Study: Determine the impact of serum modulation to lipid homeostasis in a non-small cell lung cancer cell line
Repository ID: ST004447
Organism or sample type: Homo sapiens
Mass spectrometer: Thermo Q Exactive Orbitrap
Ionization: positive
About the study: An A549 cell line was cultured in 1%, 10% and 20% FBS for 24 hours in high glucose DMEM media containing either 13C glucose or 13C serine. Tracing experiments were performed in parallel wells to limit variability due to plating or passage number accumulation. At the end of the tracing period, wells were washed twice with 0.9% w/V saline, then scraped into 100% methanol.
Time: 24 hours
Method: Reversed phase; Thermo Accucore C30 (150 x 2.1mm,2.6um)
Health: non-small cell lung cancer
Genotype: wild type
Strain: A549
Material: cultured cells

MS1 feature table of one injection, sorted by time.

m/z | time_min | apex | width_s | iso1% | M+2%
523.300 | 11.94 | 2.3e5 | 20 | - | -
297.278 | 12.10 | 1.8e5 | 18 | 16 | -
412.415 | 12.28 | 1.4e5 | 18 | - | -
395.388 | 12.30 | 3.0e5 | 16 | 26 | -
295.299 | 12.42 | 1.6e5 | 16 | - | -
284.294 | 12.49 | 1.1e5 | 18 | - | -
630.192 | 12.58 | 2.3e5 | 122 | - | -
393.297 | 12.61 | 1.3e5 | 71 | - | -
629.195 | 12.65 | 3.6e5 | 138 | - | -
310.310 | 12.66 | 1.2e5 | 15 | - | -
628.194 | 12.70 | 8.3e5 | 134 | - | -
555.176 | 12.82 | 1.9e5 | 461 | - | -
454.292 | 12.87 | 7.7e5 | 14 | 27 | 4
522.204 | 12.87 | 1.5e5 | 123 | 34 | -
394.292 | 12.88 | 1.2e5 | 14 | - | -
279.158 | 12.89 | 5.3e5 | 15 | - | -
806.551 | 12.89 | 2.7e5 | 10 | 17 | -
482.456 | 12.89 | 1.5e5 | 13 | - | -
1194.821 | 12.90 | 2.3e5 | 10 | - | -
435.321 | 12.90 | 1.4e5 | 13 | - | -
492.403 | 12.90 | 1.3e5 | 13 | - | -
449.336 | 12.90 | 1.1e5 | 14 | - | -
422.325 | 12.91 | 1.7e5 | 14 | - | -
464.372 | 12.91 | 1.5e5 | 14 | - | -
675.507 | 12.91 | 1.1e5 | 276 | - | -
826.618 | 12.92 | 7.5e5 | 12 | 56 | -
408.310 | 12.92 | 1.4e5 | 11 | - | -
1193.819 | 12.93 | 3.0e5 | 9 | - | -
821.521 | 12.93 | 2.7e5 | 10 | - | -
465.429 | 12.93 | 1.5e5 | 14 | - | -
1195.825 | 12.93 | 1.2e5 | 9 | - | -
554.176 | 12.94 | 4.8e5 | 485 | - | -
552.402 | 12.94 | 3.6e5 | 15 | 34 | -
547.360 | 12.94 | 1.6e5 | 19 | - | -
438.348 | 12.95 | 3.5e5 | 16 | - | -
445.119 | 12.99 | 2.3e5 | 317 | - | -
298.310 | 13.07 | 2.0e5 | 17 | 19 | -
371.315 | 13.13 | 5.8e5 | 162 | - | -
311.294 | 13.14 | 3.1e5 | 12 | 20 | -
416.373 | 13.14 | 1.6e5 | 17 | 22 | -
341.305 | 13.14 | 1.1e5 | 49 | - | -
393.297 | 13.15 | 3.1e5 | 20 | - | -
372.318 | 13.17 | 1.2e5 | 121 | - | -
388.342 | 13.18 | 3.1e5 | 35 | - | -
369.351 | 13.27 | 1.2e5 | 11 | 34 | -
312.326 | 13.30 | 1.9e5 | 13 | - | -
538.145 | 13.53 | 1.8e5 | 95 | - | -
397.147 | 13.54 | 7.3e5 | 2 | 16 | -
371.101 | 13.54 | 6.9e5 | 433 | - | -
596.328 | 13.54 | 4.4e5 | 2 | - | -
348.201 | 13.54 | 4.3e5 | 4 | - | -
341.100 | 13.54 | 2.6e5 | 4 | - | -
645.272 | 13.54 | 2.1e5 | 2 | - | -
389.251 | 13.54 | 1.4e5 | 3 | - | -
401.341 | 13.54 | 1.3e5 | 11 | - | -
420.222 | 13.54 | 1.3e5 | 4 | - | -
519.241 | 13.54 | 1.3e5 | 4 | - | -
313.321 | 13.64 | 1.9e5 | 11 | 18 | -
702.213 | 13.80 | 1.0e6 | 49 | - | -
705.211 | 13.80 | 1.5e5 | 48 | 36 | -
703.214 | 13.89 | 5.7e5 | 49 | 67 | -
726.506 | 13.95 | 2.1e5 | 12 | - | -
336.326 | 14.01 | 1.3e5 | 137 | - | -
441.334 | 14.02 | 2.0e5 | 10 | - | -
749.543 | 14.06 | 1.8e5 | 11 | 46 | -
538.423 | 14.08 | 1.6e5 | 14 | 29 | -
494.360 | 14.14 | 2.3e5 | 10 | 26 | -
342.336 | 14.15 | 1.3e5 | 97 | - | -
326.341 | 14.28 | 8.4e5 | 9 | 19 | -
298.310 | 14.32 | 7.5e5 | 10 | 18 | -
357.383 | 14.34 | 2.7e5 | 9 | 24 | -
334.307 | 14.34 | 2.1e5 | 9 | - | -
437.435 | 14.39 | 4.5e5 | 9 | 29 | -
749.543 | 14.39 | 4.0e5 | 9 | 40 | 10
454.461 | 14.40 | 3.0e5 | 9 | 32 | -
596.222 | 14.45 | 3.0e5 | 53 | 43 | -
652.490 | 14.50 | 1.3e5 | 12 | 37 | -
248.058 | 14.51 | 1.1e5 | 387 | - | -
752.522 | 14.59 | 1.9e5 | 11 | 44 | 16
489.427 | 14.61 | 1.5e5 | 11 | 35 | -
484.472 | 14.64 | 2.1e5 | 9 | 30 | -
524.504 | 14.70 | 1.9e5 | 11 | 32 | -
507.477 | 14.70 | 1.6e5 | 11 | 30 | -
613.163 | 14.75 | 2.3e5 | 40 | - | -
678.506 | 14.76 | 5.0e5 | 25 | 35 | 10
623.386 | 14.76 | 2.6e5 | 7 | 44 | -
552.196 | 14.76 | 1.2e5 | 39 | 39 | -
640.412 | 14.77 | 1.8e5 | 6 | 39 | -
776.296 | 14.82 | 4.4e5 | 7 | - | -
758.285 | 14.83 | 3.4e5 | 8 | 32 | -
779.230 | 14.83 | 2.6e5 | 24 | 40 | -
798.278 | 14.83 | 2.4e5 | 8 | 31 | -
793.322 | 14.83 | 1.4e5 | 8 | 32 | -
821.354 | 14.83 | 1.1e5 | 7 | 33 | -
647.511 | 14.83 | 1.1e5 | 11 | - | -
791.307 | 14.84 | 2.2e5 | 8 | 28 | -
777.299 | 14.84 | 1.3e5 | 8 | - | -
326.341 | 14.85 | 9.1e5 | 8 | 19 | -
774.281 | 14.85 | 8.7e5 | 8 | 32 | -
612.163 | 14.86 | 4.7e5 | 55 | - | -
819.338 | 14.86 | 1.6e5 | 8 | 31 | -
614.161 | 14.86 | 1.5e5 | 51 | 37 | -
796.262 | 14.88 | 2.1e5 | 9 | 30 | -
697.657 | 14.89 | 1.1e5 | 42 | - | -
729.525 | 14.91 | 8.7e5 | 11 | - | -
730.528 | 14.94 | 3.1e5 | 15 | 73 | -
750.503 | 14.95 | 1.2e5 | 14 | - | -
441.297 | 14.97 | 2.5e5 | 90 | - | -
464.373 | 15.00 | 1.2e5 | 84 | - | -
488.394 | 15.04 | 1.7e5 | 18 | 29 | -
892.508 | 15.04 | 1.2e5 | 8 | 50 | -
419.315 | 15.05 | 5.8e5 | 67 | 26 | -
895.518 | 15.05 | 2.4e5 | 10 | 61 | -
911.480 | 15.05 | 1.9e5 | 9 | 57 | 19
676.679 | 15.05 | 1.4e5 | 36 | 27 | -
867.516 | 15.05 | 1.3e5 | 5 | 70 | -
887.553 | 15.06 | 5.1e5 | 8 | 45 | 28
385.273 | 15.06 | 4.3e5 | 8 | 23 | -
889.499 | 15.06 | 3.8e5 | 9 | 57 | 21
673.527 | 15.06 | 3.2e5 | 9 | 38 | -
388.283 | 15.06 | 2.9e5 | 8 | 24 | -
917.500 | 15.07 | 1.2e5 | 8 | 54 | -
754.538 | 15.08 | 1.2e5 | 11 | 49 | -
433.331 | 15.10 | 1.8e5 | 35 | 28 | -
355.368 | 15.11 | 4.9e5 | 52 | 23 | -
704.522 | 15.11 | 4.7e5 | 12 | 41 | 12
340.348 | 15.11 | 2.8e5 | 52 | - | -
675.675 | 15.13 | 3.0e5 | 41 | - | -
647.421 | 15.13 | 2.5e5 | 8 | 45 | -
383.399 | 15.17 | 5.8e5 | 57 | - | -
376.297 | 15.17 | 1.4e5 | 54 | - | -
321.315 | 15.19 | 3.0e5 | 59 | - | -
384.402 | 15.20 | 1.4e5 | 54 | - | -
665.432 | 15.26 | 1.1e5 | 6 | 44 | -
682.459 | 15.27 | 1.7e5 | 7 | 42 | -
860.543 | 15.29 | 1.5e5 | 9 | 61 | -
582.544 | 15.34 | 1.5e5 | 13 | - | -
791.307 | 15.35 | 1.2e5 | 8 | 31 | -
886.559 | 15.39 | 3.3e5 | 7 | 57 | 29
892.579 | 15.41 | 2.2e5 | 7 | 45 | 22
692.521 | 15.46 | 1.5e5 | 18 | 49 | -
670.241 | 15.51 | 3.5e5 | 21 | 56 | 32
791.307 | 15.51 | 1.4e5 | 6 | 37 | -
417.227 | 15.53 | 4.1e5 | 409 | - | -
730.538 | 15.53 | 1.9e5 | 10 | 44 | -
661.526 | 15.56 | 1.7e5 | 9 | 42 | -
649.401 | 15.60 | 2.4e5 | 7 | 49 | -
666.428 | 15.61 | 2.6e5 | 6 | 43 | -
742.537 | 15.62 | 1.2e5 | 12 | - | -
779.589 | 15.63 | 2.8e5 | 9 | - | -
469.328 | 15.63 | 1.6e5 | 36 | - | -
447.346 | 15.66 | 3.3e5 | 35 | - | -
780.593 | 15.66 | 1.3e5 | 9 | 46 | -
463.378 | 15.67 | 2.2e5 | 7 | 23 | -
485.360 | 15.67 | 1.3e5 | 7 | 38 | -
776.580 | 15.67 | 1.3e5 | 9 | 55 | -
696.475 | 15.68 | 9.0e5 | 10 | 44 | 10
724.506 | 15.68 | 3.1e5 | 12 | 49 | -
283.069 | 15.70 | 2.4e5 | 226 | - | -
791.307 | 15.70 | 1.9e5 | 7 | 37 | -
853.556 | 15.74 | 1.4e5 | 8 | 44 | 37
688.179 | 15.75 | 2.5e5 | 22 | 37 | 16
854.247 | 15.75 | 1.7e5 | 16 | - | -
687.182 | 15.76 | 3.3e5 | 21 | - | -
852.553 | 15.77 | 2.2e5 | 10 | - | -
892.579 | 15.77 | 1.7e5 | 5 | 46 | -
886.559 | 15.78 | 2.5e5 | 7 | 47 | 26
701.429 | 15.78 | 2.5e5 | 12 | 41 | -
853.249 | 15.79 | 4.2e5 | 13 | - | -
874.274 | 15.79 | 1.9e5 | 8 | 37 | -
719.569 | 15.79 | 1.3e5 | 13 | 45 | -
686.182 | 15.80 | 6.2e5 | 23 | - | -
626.215 | 15.82 | 1.7e5 | 21 | 48 | -
649.401 | 15.84 | 3.6e5 | 6 | 43 | -
755.531 | 15.84 | 2.0e5 | 11 | 52 | 39
477.466 | 15.84 | 1.3e5 | 9 | 29 | -
752.521 | 15.85 | 2.1e5 | 11 | 50 | 24
479.482 | 15.93 | 4.2e5 | 8 | 31 | -
496.508 | 15.93 | 4.2e5 | 7 | 31 | -
823.296 | 15.95 | 1.3e5 | 13 | - | -
501.463 | 15.95 | 1.1e5 | 7 | 38 | -
791.306 | 15.96 | 3.3e5 | 5 | 32 | -
702.504 | 15.96 | 2.5e5 | 22 | - | -
693.565 | 15.96 | 1.1e5 | 11 | - | -
774.280 | 15.97 | 1.5e5 | 6 | 39 | -
750.563 | 15.97 | 1.1e5 | 15 | - | -
688.548 | 15.98 | 3.7e5 | 10 | 71 | 55
686.541 | 15.98 | 3.5e5 | 10 | - | -
687.544 | 15.98 | 2.7e5 | 11 | - | -
683.532 | 15.99 | 7.0e5 | 10 | 66 | 29
647.422 | 15.99 | 4.6e5 | 6 | 49 | 16
717.553 | 15.99 | 3.6e5 | 8 | 42 | -
691.558 | 16.00 | 1.8e5 | 10 | 63 | -
828.553 | 16.01 | 3.5e5 | 9 | 53 | -
566.455 | 16.05 | 2.7e5 | 12 | 31 | -
662.511 | 16.07 | 1.3e5 | 18 | 50 | -
509.492 | 16.07 | 1.1e5 | 8 | 34 | -
526.519 | 16.08 | 3.1e5 | 7 | 32 | -
566.552 | 16.08 | 2.0e5 | 9 | 42 | -
531.474 | 16.09 | 2.0e5 | 7 | 42 | -
